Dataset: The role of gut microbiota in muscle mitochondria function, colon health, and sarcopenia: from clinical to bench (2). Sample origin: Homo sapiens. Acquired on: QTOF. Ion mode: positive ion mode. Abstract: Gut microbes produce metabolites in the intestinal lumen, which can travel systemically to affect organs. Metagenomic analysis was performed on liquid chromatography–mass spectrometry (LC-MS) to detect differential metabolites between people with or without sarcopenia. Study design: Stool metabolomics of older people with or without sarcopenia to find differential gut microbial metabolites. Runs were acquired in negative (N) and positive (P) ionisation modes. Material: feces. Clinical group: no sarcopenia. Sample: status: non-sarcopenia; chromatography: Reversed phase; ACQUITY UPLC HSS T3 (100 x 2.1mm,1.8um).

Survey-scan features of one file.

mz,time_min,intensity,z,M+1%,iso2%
312.2,4.57,1.9e3,1,17,-
848.5,4.58,1.7e3,1,36,-
319.2,4.61,4.3e3,1,20,8
207.2,4.62,7.9e3,1,10,-
341.1,4.62,1.7e3,-,-,-
229.1,4.62,8.9e3,1,10,-
420.2,4.62,3.2e3,1,21,-
300.2,4.64,2.2e3,1,23,-
593.3,4.69,2.2e5,1,23,-
613.3,4.72,5.3e3,1,28,-
591.3,4.72,3.9e5,1,33,-
615.3,4.72,3.3e3,-,-,-
595.3,4.73,1.5e5,1,25,3
448.2,4.82,1.4e4,1,23,-
621.3,4.83,1.6e3,1,34,-
922.0,4.87,1.1e5,-,-,-
407.1,4.87,2.1e4,1,15,24
99.0,4.89,1.3e4,-,-,-
450.2,4.89,3.1e3,1,28,-
99.0,4.91,1.2e4,-,-,-
333.2,4.93,1.3e4,1,15,-
387.2,4.93,5.4e3,1,17,-
210.1,4.94,2.1e3,-,-,-
355.2,4.94,1.7e3,-,-,-
625.4,4.95,1.8e3,1,41,-
621.3,5.04,1.6e3,1,36,-
302.2,5.06,8.5e4,1,10,1
307.1,5.15,6.6e4,1,5,2
243.1,5.15,8.3e3,1,7,-
329.1,5.15,4.4e3,-,-,-
306.1,5.15,1.7e3,-,-,-
162.0,5.15,1.6e3,-,-,-
345.1,5.19,5.0e3,1,15,-
407.1,5.28,1.9e3,1,23,-
238.1,5.29,1.9e4,1,9,24
294.1,5.29,1.2e4,1,14,26
409.2,5.29,1.1e4,1,16,22
314.2,5.30,9.4e3,1,15,-
249.0,5.31,2.2e3,-,-,-
167.0,5.31,1.8e3,-,-,-
246.2,5.34,1.2e4,1,12,-
402.3,5.34,6.4e3,1,19,-
99.0,5.36,1.2e4,-,-,-
276.2,5.41,7.2e3,1,15,-
290.3,5.41,3.2e3,1,15,-
358.3,5.43,7.1e3,1,17,-
375.1,5.50,5.0e3,1,15,-
274.1,5.51,3.3e4,1,12,-
272.1,5.53,2.1e3,1,18,-
377.2,5.61,1.8e3,1,22,-
128.0,5.64,3.1e3,-,-,-
379.3,5.69,8.3e3,1,20,-
398.3,5.70,1.2e4,1,21,-
160.1,5.71,2.8e3,-,-,-
272.1,5.75,2.5e3,1,17,-
373.3,5.75,2.4e3,1,23,-
274.1,5.75,2.3e3,1,18,-
244.2,5.79,2.6e3,1,14,-
226.2,5.80,4.3e3,1,12,-
266.2,5.80,3.7e3,1,13,-
257.0,5.90,1.8e3,-,-,-
274.1,6.06,5.0e3,1,15,-
481.1,6.15,1.6e3,-,-,-
922.0,6.16,8.2e4,-,-,-
300.2,6.17,3.6e3,-,-,-
298.1,6.18,2.1e3,-,-,-
301.2,6.19,4.0e3,1,21,-
87.0,6.22,5.5e4,1,3,-
205.1,6.22,1.7e4,1,9,-
333.2,6.22,3.0e3,1,20,-
243.1,6.22,2.1e3,-,-,-
303.1,6.22,1.9e3,-,-,-
227.1,6.23,1.3e5,1,7,1
274.3,6.29,1.8e5,1,10,1
575.3,6.30,5.0e3,1,28,-
407.3,6.35,3.4e3,1,21,-
429.3,6.35,1.9e3,1,22,-
835.5,6.35,1.8e3,1,59,-
318.3,6.37,5.4e4,1,13,1
362.3,6.43,6.0e3,1,19,-
589.3,6.48,2.0e3,-,-,-
418.2,6.49,1.9e4,1,19,-
386.3,6.52,2.8e3,1,23,-
922.0,6.54,7.9e4,-,-,-
420.2,6.58,2.8e3,1,25,-
380.3,6.58,2.2e3,1,18,-
343.3,6.58,2.0e3,1,23,-
448.2,6.61,1.8e4,1,20,6
228.2,6.63,1.1e4,1,10,-
250.2,6.64,5.9e3,1,12,-
410.3,6.65,2.6e3,1,23,-
450.2,6.73,2.0e3,1,26,-
356.3,6.78,3.0e3,1,21,17
557.2,6.79,1.8e4,1,27,4
579.2,6.79,3.4e3,1,32,-
185.1,6.79,2.5e3,-,-,-
301.2,6.83,2.2e3,1,19,-
359.2,6.84,1.7e3,1,20,-
292.2,6.86,2.9e4,1,14,1
818.6,6.88,6.9e4,1,21,-
424.3,6.88,1.7e3,1,26,-
839.6,6.89,3.1e4,1,40,6
834.6,6.89,1.3e4,1,41,9
373.3,6.89,6.4e3,1,22,-
855.5,6.89,3.5e3,1,34,15
799.6,6.89,1.8e3,1,42,-
817.6,6.90,1.9e5,-,-,-
426.3,6.90,1.6e4,1,18,3
355.3,6.90,4.9e3,-,-,-
487.2,6.95,2.3e3,1,31,-
922.0,7.04,7.1e4,-,-,-
593.3,7.09,1.1e4,1,26,26
358.3,7.10,1.2e4,1,16,-
595.3,7.13,6.2e3,1,29,13
591.3,7.17,1.5e4,1,24,-
302.3,7.22,8.3e4,1,12,1
346.3,7.27,1.3e4,1,16,-
369.3,7.30,1.7e3,-,-,-
185.1,7.32,2.3e3,-,-,-
288.3,7.33,1.9e3,-,-,-
415.2,7.35,6.5e3,1,25,-
515.2,7.37,3.4e4,1,23,3
99.0,7.37,7.8e3,-,-,-
537.2,7.37,1.7e3,1,28,-
922.0,7.37,6.7e4,-,-,-
575.3,7.42,2.0e3,1,35,-
286.1,7.42,1.6e3,-,-,-
569.2,7.43,3.4e3,1,32,-
547.2,7.43,2.3e3,1,34,-
613.2,7.46,5.4e3,1,26,-
357.3,7.46,4.3e3,-,-,-
573.2,7.46,3.1e3,1,29,-
553.2,7.47,2.4e4,1,21,3
531.2,7.48,1.4e4,1,24,4
300.3,7.54,1.4e4,1,15,-
282.3,7.54,5.9e3,1,17,-
675.5,7.57,5.1e3,1,35,9
393.3,7.57,2.1e5,1,15,1
376.3,7.57,8.2e4,1,15,1
398.2,7.57,5.9e4,1,14,2
773.5,7.57,2.9e4,1,33,5
751.5,7.57,4.9e3,1,41,-
414.2,7.57,3.1e3,-,-,-
768.5,7.57,1.7e3,1,39,-
391.3,7.65,3.5e4,1,16,-
803.5,7.65,3.4e4,1,37,7
413.3,7.65,9.2e3,1,19,-
798.6,7.65,6.3e3,1,44,11
373.3,7.65,4.8e3,1,20,-
888.5,7.65,1.7e3,1,43,-
597.2,7.66,4.4e3,1,33,-
557.2,7.66,3.7e3,1,31,-
355.3,7.66,2.2e3,1,24,-
559.3,7.66,5.6e3,1,27,-
448.2,7.66,1.8e3,1,24,-
121.1,7.71,1.4e4,-,-,-
135.1,7.72,1.8e3,-,-,-
415.2,7.73,1.2e5,1,16,2
432.2,7.73,7.5e4,1,16,2
437.2,7.73,1.4e4,1,20,3
119.1,7.73,6.7e3,1,9,-
453.2,7.73,3.9e3,1,21,-
281.1,7.73,2.7e3,-,-,-
302.3,7.81,2.9e3,1,20,-
99.0,7.87,6.9e3,-,-,-
557.2,7.91,4.1e3,1,31,-
589.2,7.93,4.5e3,1,28,-
415.2,7.96,6.5e3,1,22,-
437.2,7.96,3.3e3,1,24,-
470.1,7.96,2.0e3,1,24,-
515.2,7.97,3.0e3,1,30,-
440.3,7.99,1.7e3,1,17,-
99.0,8.04,7.9e3,-,-,-
415.2,8.10,4.2e3,1,24,-
437.2,8.10,2.2e3,1,27,-
357.3,8.12,1.1e4,1,21,-
440.3,8.15,8.9e3,1,16,-
462.3,8.15,2.3e3,1,20,-
330.3,8.18,3.6e4,1,16,1
531.2,8.18,2.5e4,1,20,3
553.2,8.19,2.3e4,1,24,4
541.2,8.19,1.8e3,1,26,-
99.0,8.20,6.4e3,-,-,-
374.4,8.21,1.1e4,1,18,-
448.2,8.22,1.0e4,1,22,-
313.1,8.22,2.5e3,-,-,-
981.3,8.22,1.7e3,1,60,-
360.1,8.23,8.7e3,1,20,-
502.2,8.23,6.0e3,1,22,-
99.0,8.24,7.4e3,-,-,-
786.6,8.27,6.7e4,-,-,-
892.5,8.27,3.5e3,1,41,12
500.3,8.27,2.0e3,1,25,-
865.5,8.28,3.1e3,1,44,-
767.6,8.29,2.2e3,1,48,-
807.6,8.30,2.0e5,1,43,7
785.6,8.30,2.0e5,-,-,-
357.3,8.30,2.8e4,1,17,2
787.6,8.30,1.4e4,1,13,-
431.3,8.30,7.2e3,1,19,8
